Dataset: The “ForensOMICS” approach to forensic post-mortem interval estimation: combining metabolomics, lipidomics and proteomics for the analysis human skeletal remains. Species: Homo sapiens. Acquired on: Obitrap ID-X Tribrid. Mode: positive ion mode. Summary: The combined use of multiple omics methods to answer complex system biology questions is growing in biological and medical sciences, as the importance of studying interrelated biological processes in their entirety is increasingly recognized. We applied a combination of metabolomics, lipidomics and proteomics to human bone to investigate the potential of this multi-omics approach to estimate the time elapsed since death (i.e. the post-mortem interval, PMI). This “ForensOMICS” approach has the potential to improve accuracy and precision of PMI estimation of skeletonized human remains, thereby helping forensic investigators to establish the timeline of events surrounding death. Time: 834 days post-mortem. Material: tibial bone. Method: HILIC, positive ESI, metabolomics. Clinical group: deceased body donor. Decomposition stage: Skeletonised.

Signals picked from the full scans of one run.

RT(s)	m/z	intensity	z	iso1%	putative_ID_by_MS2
124	509.6973	1.8e6	3	95
124	697.4878	1.2e6	2	48
124	684.4145	1.0e6	1	47
124	557.7274	8.9e5	-	-
124	640.3884	8.3e5	1	46
124	244.1899	7.5e5	-	-
124	596.3623	5.8e5	1	34
124	535.0531	5.5e5	-	-
124	407.1692	4.7e5	-	-
124	719.4427	4.4e5	2	89
125	835.5837	2.9e7	2	90
125	777.5421	2.8e7	2	88
125	563.0670	2.2e7	3	86
125	719.5006	7.5e5	2	96
125	857.5962	2.0e7	2	89
125	577.7421	1.9e7	3	89
125	799.5549	1.9e7	2	88
125	539.0480	1.1e7	3	80
125	524.3727	8.0e6	3	77
125	579.3594	1.8e6	2	50
125	741.5136	5.7e5	2	102
125	518.6975	4.5e5	-	-
126	548.0471	4.3e5	-	-
126	572.0680	4.2e5	3	126
127	592.4174	1.5e7	3	94
127	607.0927	1.4e7	3	103
127	568.3981	1.1e7	3	97
127	553.7230	1.0e7	3	96
127	879.6091	9.1e6	2	93
127	901.6217	8.3e6	2	91
127	821.5676	7.9e6	2	102
127	843.5799	7.5e6	2	107
127	601.3723	1.6e6	2	56
127	728.4407	8.4e5	-	-
127	580.3624	4.8e5	-	-
127	621.7679	1.1e7	3	92
127	583.0735	8.5e6	3	95
127	636.4433	7.5e6	3	107
127	865.5929	5.8e6	2	94
127	923.6347	5.6e6	2	102
127	945.6483	3.5e6	2	117
127	887.6060	2.6e6	2	142
127	967.6610	2.5e6	2	62
127	909.6193	1.8e6	2	110
127	623.3849	1.5e6	2	62
127	772.4662	9.1e5	1	44
127	816.4921	6.8e5	1	29
127	616.0915	4.4e5	-	-
128	597.7489	6.1e6	3	107
128	612.4241	5.6e6	3	82
128	645.3985	9.4e5	2	75
128	990.6774	6.9e5	-	-
129	651.1188	5.8e6	3	103
129	665.7943	4.4e6	3	104
129	627.0997	3.7e6	3	114
129	680.4698	3.6e6	3	81
129	667.4114	5.4e5	2	87
129	641.7752	3.8e6	3	80
129	656.4504	2.4e6	3	78
129	695.1451	2.1e6	3	144
129	709.8205	1.7e6	3	108
129	483.3026	1.7e6	2	32
129	173.4614	1.5e6	-	-
129	685.8015	1.5e6	3	94
129	461.2897	1.4e6	2	58
129	671.1264	1.3e6	3	121
129	990.1763	1.3e6	1	22
129	931.6323	1.2e6	2	108
129	439.2765	1.1e6	2	52
129	975.6597	9.8e5	2	84
129	953.6459	9.5e5	2	113
129	222.1116	8.5e5	-	-	C12H16NO3+
129	126.0544	8.4e5	-	-	C6H8NO2+
129	997.6719	6.7e5	2	75
129	417.2636	4.8e5	-	-
130	505.3159	1.3e6	2	61
130	527.3287	1.1e6	-	-
130	724.4967	7.9e5	3	192
130	700.8116	7.0e5	-	-
131	326.3772	5.0e6	1	25
131	571.3547	5.9e5	2	59
133	332.3303	8.9e5	1	29
133	593.3677	4.8e5	2	53
133	298.3459	6.7e5	1	27	C20H44N+
134	304.2989	2.5e6	1	25
134	270.1440	5.7e5	1	11	C12H20N3O4+
134	223.1533	4.4e5	-	-
135	272.1484	5.4e5	-	-	C13H22NO5+
135	126.0545	5.9e5	-	-	C6H8NO2+
137	256.2991	8.1e5	1	19	C17H38N+
137	130.1586	7.9e5	-	-
137	114.0909	4.7e5	-	-	C6H12NO+
139	114.0908	6.0e5	-	-	C6H12NO+
139	400.3779	4.7e5	1	30
140	240.1222	2.3e6	1	12	Dihydroisoflavipucine, C12H17NO4 [M+H]+
140	130.1585	7.2e5	-	-
142	230.2471	1.0e6	1	16
142	372.3468	6.5e5	1	19
142	214.2523	6.2e5	1	12
142	200.2366	1.3e6	1	12
143	294.1302	2.4e6	1	14
143	272.1483	1.9e6	1	16	C13H22NO5+
146	130.1585	1.4e6	-	-
146	209.1376	5.2e5	-	-
146	638.4696	5.1e5	-	-
146	520.3312	4.7e5	-	-
146	777.5417	4.5e5	-	-
150	615.4532	1.3e6	-	-
150	637.4664	1.2e6	-	-
150	681.4921	1.2e6	-	-
150	571.4271	1.0e6	-	-
150	593.4403	9.4e5	2	67
150	549.4143	7.8e5	1	23
150	527.9029	5.3e5	-	-
150	711.5031	5.3e5	2	76
150	704.5089	5.2e5	-	-
150	535.3987	5.1e5	1	19
150	813.5704	5.0e5	1	42
150	734.0177	4.4e5	1	19
150	430.3882	4.3e5	1	44	C25H52NO4+
154	307.1530	6.4e5	1	21	C17H23O5+
154	294.1304	5.8e5	-	-
154	173.4596	4.4e5	-	-
155	821.5109	1.2e6	1	46
155	952.5691	8.3e5	1	57
155	286.1389	6.9e5	1	13	C12H20N3O5+
155	272.1485	5.9e5	1	15	C13H22NO5+
155	807.4951	9.1e5	1	43
155	144.9816	5.1e5	-	-
155	938.5529	5.0e5	1	63
156	335.1704	7.2e5	1	15
156	402.3572	6.3e5	1	23
156	270.1329	5.5e5	-	-	C13H20NO5+
157	274.1641	1.1e7	1	13	C13H24NO5+
157	256.1535	1.1e6	1	14	C13H22NO4+
157	195.1221	2.8e7	1	9
157	239.1482	1.4e7	1	15
157	388.2537	1.3e7	1	17	C16H38NO9+
157	344.2272	1.1e7	1	14
157	296.1460	1.1e7	1	13
157	432.2794	1.1e7	1	21	C18H42NO10+
157	476.3054	1.0e7	1	22
157	283.1743	7.9e6	1	13
157	520.3312	7.6e6	1	22
157	564.3572	5.2e6	1	26
157	217.1040	4.6e6	1	9
157	327.2004	4.6e6	1	17
157	300.2007	4.5e6	1	13
157	608.3834	3.2e6	1	33
157	133.0855	2.6e6	1	7
157	160.1691	1.8e6	1	10	C9H22NO+
157	371.2272	1.8e6	1	18
157	240.1797	1.4e6	-	-
157	177.1116	1.3e6	-	-
157	349.1827	1.2e6	1	11
157	261.1300	1.1e6	-	-
157	305.1561	1.0e6	-	-
157	393.2093	1.0e6	1	17
157	437.2350	6.7e5	1	19
157	415.2538	6.5e5	1	31
157	329.3152	6.4e5	-	-
157	284.2058	6.3e5	-	-
157	256.1747	5.6e5	-	-
157	481.2609	4.6e5	1	30
158	652.4096	2.4e6	1	24
159	696.4357	1.2e6	1	35
159	300.2888	7.8e5	1	21
160	740.4619	8.5e5	1	36
160	401.2613	8.5e5	2	42
160	826.5184	6.0e5	2	95
160	130.1586	6.1e6	1	8
160	423.2745	1.1e6	2	40
160	784.4878	5.8e5	1	38
160	186.0755	4.6e5	1	10	C8H12NO4+
160	301.2840	4.5e5	-	-
160	828.5143	4.3e5	1	36
161	445.2873	1.4e6	2	40
161	467.3001	1.4e6	2	47
161	489.3131	1.2e6	2	52
161	819.5105	7.7e5	2	90
161	264.1310	6.3e5	1	13	C11H19N3NaO3+
161	197.1278	6.0e5	1	10
161	115.0498	5.7e5	-	-
161	225.1226	4.8e5	1	14	C11H17N2O3+
162	188.2003	7.5e5	1	9	C11H26NO+
162	151.0960	2.6e6	1	6
162	173.0779	2.2e6	1	5
162	511.3258	1.1e6	2	50
162	126.0545	6.0e5	-	-	C6H8NO2+
164	555.3518	1.9e6	2	58
164	533.3388	1.5e6	2	59
165	577.3648	1.9e6	2	53
167	621.3910	3.3e6	2	58
167	643.4040	3.2e6	2	71
167	599.3780	2.7e6	2	56
167	813.0044	6.6e5	2	50
167	665.9188	1.7e6	1	13
168	227.1746	6.4e5	1	10	C12H23N2O2+
169	121.0392	1.8e7	1	7	C6H5N2O+
169	139.0497	8.5e6	1	7
169	687.4299	3.2e6	2	70
169	665.4171	3.1e6	1	24
169	709.4430	2.6e6	2	79
169	206.1380	2.5e6	1	8	Dexpanthenol, C9H19NO4 [M+H]+
169	493.6490	1.9e6	3	64
169	478.9735	1.7e6	3	78
169	812.5029	9.2e5	-	-
169	464.2982	8.1e5	3	56
169	238.1155	5.3e5	-	-
170	731.4562	2.0e6	2	70
171	228.1335	6.4e5	1	12	C10H18N3O3+
172	508.3241	1.2e6	3	87
172	522.9995	1.3e6	3	81
172	775.4825	1.3e6	2	78
172	537.6749	1.2e6	3	87
172	753.4692	1.2e6	2	84
172	797.4948	9.6e5	2	86
175	231.0967	1.5e6	1	9	C9H15N2O5+
175	253.0786	1.3e6	1	10	C9H14N2NaO5+
175	819.5085	8.3e5	2	86
175	552.3503	1.4e6	3	91
175	581.7008	1.2e6	3	97
175	567.0254	1.1e6	3	107
175	596.3762	1.0e6	3	86
175	841.5209	7.8e5	2	85
175	863.5340	6.4e5	2	77
175	236.1637	5.0e5	1	16	C14H22NO2+
176	885.5470	4.7e5	2	77
176	611.0515	6.3e5	3	94
176	625.7269	4.7e5	-	-
177	155.0810	5.1e5	1	9	C7H11N2O2+
177	384.2353	5.0e5	1	23	C18H35NNaO6+
178	362.2530	8.7e5	1	20	C18H36NO6+
181	225.1227	7.7e5	1	12	C11H17N2O3+
181	197.1278	6.7e5	1	8
181	242.1492	6.4e5	1	17	C11H20N3O3+
181	483.2914	4.5e5	1	24
182	145.0967	5.1e6	1	7
182	312.1407	2.0e6	1	14
182	127.0862	7.7e5	1	6
182	103.0862	5.9e5	-	-
183	272.1484	2.0e6	1	15	C13H22NO5+
183	170.0918	1.6e6	1	8	C7H12N3O2+
183	254.1378	1.1e6	1	16	C13H20NO4+
184	340.2587	4.5e5	1	23
185	154.0969	8.9e5	1	7	C7H12N3O+
185	126.0545	8.0e5	-	-	C6H8NO2+
186	325.1860	4.8e5	1	16	C15H25N4O4+
186	211.1070	1.2e6	1	10
186	270.1439	5.2e5	1	14	C12H20N3O4+
187	588.5078	7.9e5	1	41
189	159.0759	7.4e6	1	6	C6H11N2O3+
189	130.1585	1.7e6	-	-
189	243.1331	1.3e6	-	-	C11H19N2O4+
189	446.2584	7.0e5	1	20
189	490.2844	5.3e5	1	15
189	181.0577	4.8e5	-	-
189	115.0861	8.1e5	-	-	C5H11N2O+
189	144.9816	4.9e5	-	-
191	128.1429	1.1e6	1	9	C8H18N+
193	178.1333	1.0e7	1	11	C10H16N3+
195	126.0545	9.8e5	1	6	C6H8NO2+
196	188.1275	1.5e6	1	9
197	197.0914	1.2e6	1	11	C9H13N2O3+
197	169.0966	8.5e5	1	9	C8H13N2O2+
197	102.1273	6.7e5	1	9
197	214.1179	6.4e5	1	11	C9H16N3O3+
200	343.2948	5.1e5	-	-	Lauramidopropyl betaine, C19H39N2O3 [M]+
201	116.1178	4.2e5	-	-	C5H14N3+
202	185.0914	6.6e5	1	8	C8H13N2O3+
205	228.1335	5.9e5	1	9
207	130.1585	8.8e5	-	-
207	174.1231	5.8e5	1	8	C7H16N3O2+
209	139.0497	1.6e6	1	6	Urocanic acid, C6H6N2O2 [M+H]+
209	130.1585	7.1e5	-	-
214	256.1283	6.9e5	1	12	C11H18N3O4+
216	174.1231	4.6e6	1	9	C7H16N3O2+
216	126.0545	6.6e5	-	-	C6H8NO2+
217	105.0695	4.5e5	1	10
220	126.0545	6.2e5	-	-	C6H8NO2+
223	116.0701	5.0e5	-	-	C5H10NO2+
223	130.1586	1.1e6	-	-
223	293.2426	1.1e6	1	11	Edetol, C14H32N2O4 [M+H]+
226	174.1232	8.3e5	1	9	C7H16N3O2+
229	184.1074	4.7e5	1	8	C8H14N3O2+
231	681.9943	8.7e5	-	-
231	726.0206	8.2e5	1	19
231	615.9552	7.7e5	-	-
231	748.0334	7.5e5	-	-
231	769.5449	6.5e5	-	-
231	142.0970	5.6e5	1	5
231	142.1222	5.6e5	1	9	C8H16NO+
231	733.5160	5.2e5	2	64
231	711.5032	4.7e5	1	38
231	791.5578	4.4e5	2	123
232	370.2082	4.8e5	1	19
234	130.1586	1.0e6	-	-
234	392.1902	4.8e5	1	22
234	243.1332	4.3e5	1	12	C11H19N2O4+
235	222.0843	7.3e5	1	10
235	226.1180	5.6e5	1	10	C10H16N3O3+
235	209.0915	4.6e5	1	10	C10H13N2O3+
237	327.1654	5.1e5	1	10
237	140.0524	5.1e5	1	7
242	102.1022	9.3e6	1	7
242	130.0858	1.3e6	1	7	C6H12NO2+
244	160.1116	1.0e6	-	-
246	160.1076	1.1e8	1	6	C6H14N3O2+
246	101.0593	1.5e6	1	6	C5H9O2+
246	161.1045	1.2e6	1	4
246	130.1586	1.1e6	-	-
246	128.0814	5.4e5	-	-	C5H10N3O+
246	118.0858	4.7e5	-	-
247	114.0545	8.6e5	1	4	C5H8NO2+
247	173.4595	5.4e5	-	-
249	130.1586	1.1e6	-	-
250	270.1441	1.7e6	1	13	C12H20N3O4+
252	140.0814	3.6e6	1	6
252	292.1266	4.9e5	1	13
255	196.0687	9.5e5	-	-
258	124.0865	5.3e5	-	-	C6H10N3+
258	114.1021	4.3e5	-	-	C5H12N3+
260	128.1065	8.3e5	1	10	C7H14NO+
260	312.1408	9.7e5	1	13
260	254.1378	8.9e5	1	15	C13H20NO4+
260	272.1484	5.8e5	1	13	C13H22NO5+
262	118.1222	1.3e6	1	6	C6H16NO+
262	128.1065	5.5e5	-	-	C7H14NO+
267	222.0842	1.4e6	1	9
268	200.1023	6.9e5	1	9	C8H14N3O3+
268	126.0545	5.4e5	-	-	C6H8NO2+
269	130.1586	1.3e6	-	-
269	293.1211	6.5e5	1	12	C11H18N4NaO4+
269	183.0758	5.2e5	1	10	C8H11N2O3+
271	271.1392	9.0e5	1	12	C11H19N4O4+
271	342.2128	8.6e5	1	16
271	254.1127	7.4e5	1	11	C11H16N3O4+
282	127.0974	3.4e6	1	7	C5H11N4+
282	238.0791	1.6e6	1	9
282	325.2324	7.6e5	1	15
282	791.5576	5.6e5	2	64
282	199.0708	4.8e5	1	10	C8H11N2O4+
282	216.0972	6.6e5	1	8	C8H14N3O4+
286	293.1212	1.2e6	1	10
286	254.1127	7.5e5	1	12	C11H16N3O4+
286	113.0898	5.0e5	-	-
288	112.0865	9.3e6	-	-	C5H10N3+
289	130.1585	8.7e5	-	-
290	136.0612	1.3e6	1	7	Adenine, C5H5N5 [M+H]+
290	129.0845	5.3e5	1	14
291	128.0813	2.0e7	1	0	C5H10N3O+
291	329.1808	2.2e6	1	16	C14H25N4O5+
291	145.1330	7.8e5	-	-	C7H17N2O+
291	126.0545	5.8e5	1	10	C6H8NO2+
291	351.1631	4.9e5	1	24
295	292.1744	7.7e5	1	17	C13H26NO6+
295	112.0865	5.3e5	-	-
295	171.1234	5.4e5	1	6	C7H15N4O+
295	158.1534	5.0e5	1	12
296	267.1054	6.4e5	1	9
296	126.0545	5.0e5	-	-	C6H8NO2+
296	228.0971	4.5e5	1	12	C9H14N3O4+
297	184.0632	6.0e6	1	5	C5H14NO4S+
297	206.0450	6.2e5	-	-
299	128.0814	7.0e5	-	-	C5H10N3O+
301	143.1174	4.5e5	1	8	C7H15N2O+
306	492.2442	2.5e6	1	25
307	137.0453	1.1e6	1	5
313	293.1211	4.9e5	1	12
315	114.0657	2.6e6	1	5
315	235.2008	9.1e5	1	12
316	160.1327	1.4e6	1	8	C8H18NO2+
328	104.1066	2.3e7	1	6
329	364.1587	4.9e5	1	17
331	104.1067	1.4e7	-	-
336	703.5057	1.2e6	-	-
336	615.4534	1.2e6	2	80
336	681.9942	9.6e5	-	-
336	667.4771	7.2e5	2	73
336	623.4508	7.0e5	1	45
336	432.2795	5.6e5	-	-
336	660.4828	4.5e5	-	-
336	637.4665	1.3e6	2	78
336	571.4273	9.8e5	2	60
336	549.4144	8.1e5	2	58
336	593.9421	7.8e5	1	10
336	579.4247	6.8e5	1	24
336	527.4013	6.7e5	-	-
336	601.4378	5.9e5	2	76
336	557.4117	5.2e5	2	70
341	156.0763	9.0e5	1	7	C6H10N3O2+
341	711.5029	7.0e5	2	66
341	505.3887	5.4e5	-	-
343	126.0545	4.7e5	-	-	C6H8NO2+
345	659.4796	1.5e6	2	64
345	130.1586	1.5e6	-	-
345	681.4923	1.4e6	1	30
345	593.4403	1.2e6	-	-
345	725.5185	1.2e6	2	76
345	704.0072	1.1e6	2	51
